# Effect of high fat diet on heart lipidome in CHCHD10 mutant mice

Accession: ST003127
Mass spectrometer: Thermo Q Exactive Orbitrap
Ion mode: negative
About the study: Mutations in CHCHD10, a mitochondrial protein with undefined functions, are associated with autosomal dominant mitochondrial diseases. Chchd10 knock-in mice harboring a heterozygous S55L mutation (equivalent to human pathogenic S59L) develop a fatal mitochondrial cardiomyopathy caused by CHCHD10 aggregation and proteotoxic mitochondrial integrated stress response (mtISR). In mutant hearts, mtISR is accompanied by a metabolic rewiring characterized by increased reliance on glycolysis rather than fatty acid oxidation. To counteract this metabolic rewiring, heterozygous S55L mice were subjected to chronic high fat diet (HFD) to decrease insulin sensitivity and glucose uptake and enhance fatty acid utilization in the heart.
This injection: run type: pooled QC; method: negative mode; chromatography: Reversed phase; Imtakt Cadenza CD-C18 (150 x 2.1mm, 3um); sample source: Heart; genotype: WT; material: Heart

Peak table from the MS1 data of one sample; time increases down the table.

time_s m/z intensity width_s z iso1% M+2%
2 224.909 7.6e5 2 - - -
2 235.926 1.8e5 4 - - -
2 338.859 1.7e5 2 - - -
2 306.859 1.4e5 2 - - -
2 334.864 1.2e5 3 - - -
2 223.912 1.0e5 2 - - -
2 340.838 9.6e4 3 - - -
2 351.855 9.2e4 2 - - -
2 337.862 9.1e4 3 - - -
3 249.978 1.8e5 4 - - -
4 466.817 1.2e5 45 - - -
4 231.932 1.1e5 6 - - -
6 305.082 1.0e5 3 1 20 -
10 320.887 1.3e5 106 - - -
107 628.057 2.7e5 9 1 22 -
107 687.051 2.0e5 8 1 23 8
107 690.028 9.2e4 4 1 22 -
107 703.018 8.7e4 9 1 28 11
108 718.989 1.3e5 5 1 26 29
108 670.048 9.4e4 3 - - -
108 806.133 8.8e4 6 1 44 -
108 706.000 8.0e4 4 1 32 62
109 325.185 1.5e5 108 1 18 -
109 271.046 1.1e5 114 - - -
109 225.041 9.5e4 114 - - -
109 565.048 4.2e5 5 - - -
109 613.140 3.2e5 5 - - -
109 446.965 2.9e5 5 - - -
109 325.015 2.0e5 8 - - -
109 542.070 1.6e5 7 - - -
109 662.102 1.4e5 7 1 20 -
109 600.112 1.3e5 5 - - -
109 430.992 1.3e5 6 - - -
109 827.269 1.3e5 5 - - -
109 553.128 1.3e5 5 - - -
109 611.139 9.0e4 8 - - -
109 332.031 8.4e4 8 - - -
109 464.107 8.0e4 3 - - -
111 336.016 9.3e5 7 - - -
111 695.082 8.8e5 5 - - -
